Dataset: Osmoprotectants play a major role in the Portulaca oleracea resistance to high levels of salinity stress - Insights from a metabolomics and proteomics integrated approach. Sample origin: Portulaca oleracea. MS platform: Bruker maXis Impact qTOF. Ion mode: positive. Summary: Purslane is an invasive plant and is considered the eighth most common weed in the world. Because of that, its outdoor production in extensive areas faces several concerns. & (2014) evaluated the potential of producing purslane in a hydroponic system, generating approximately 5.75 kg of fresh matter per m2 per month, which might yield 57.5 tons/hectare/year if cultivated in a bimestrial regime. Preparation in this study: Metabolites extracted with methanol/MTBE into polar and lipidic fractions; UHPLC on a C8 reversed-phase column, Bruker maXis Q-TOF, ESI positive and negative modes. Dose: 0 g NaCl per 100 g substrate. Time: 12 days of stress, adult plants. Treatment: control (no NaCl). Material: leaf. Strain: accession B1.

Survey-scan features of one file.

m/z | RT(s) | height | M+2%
801.7 | 5 | 2.5e3 | -
815.7 | 5 | 2.1e3 | -
281.1 | 5 | 1.3e3 | -
707.2 | 5 | 1.3e3 | -
399.2 | 5 | 2.4e3 | -
531.4 | 5 | 2.2e3 | -
305.2 | 5 | 2.2e3 | -
241.1 | 5 | 2.2e3 | -
267.2 | 5 | 2.1e3 | -
829.7 | 5 | 2.1e3 | -
575.4 | 5 | 2.0e3 | -
367.3 | 5 | 1.9e3 | -
281.2 | 5 | 1.8e3 | -
239.1 | 5 | 1.7e3 | -
765.2 | 5 | 1.6e3 | -
685.4 | 5 | 1.6e3 | -
297.2 | 5 | 1.4e3 | -
245.1 | 5 | 1.4e3 | -
952.8 | 5 | 2.5e3 | -
763.2 | 5 | 2.5e3 | -
173.1 | 5 | 2.5e3 | -
493.3 | 5 | 2.5e3 | -
449.3 | 5 | 2.4e3 | -
581.4 | 5 | 2.4e3 | -
385.2 | 5 | 2.3e3 | -
381.3 | 5 | 2.2e3 | -
577.5 | 5 | 2.1e3 | -
341.3 | 5 | 2.0e3 | -
619.4 | 5 | 2.0e3 | -
487.4 | 5 | 2.0e3 | -
349.2 | 5 | 1.7e3 | -
385.3 | 5 | 1.5e3 | -
135.0 | 5 | 1.5e3 | -
179.1 | 6 | 1.4e3 | -
861.8 | 6 | 2.0e3 | -
211.1 | 6 | 1.7e3 | -
239.2 | 6 | 1.6e3 | -
861.5 | 6 | 2.8e3 | -
703.4 | 6 | 2.7e3 | -
884.5 | 6 | 2.4e3 | -
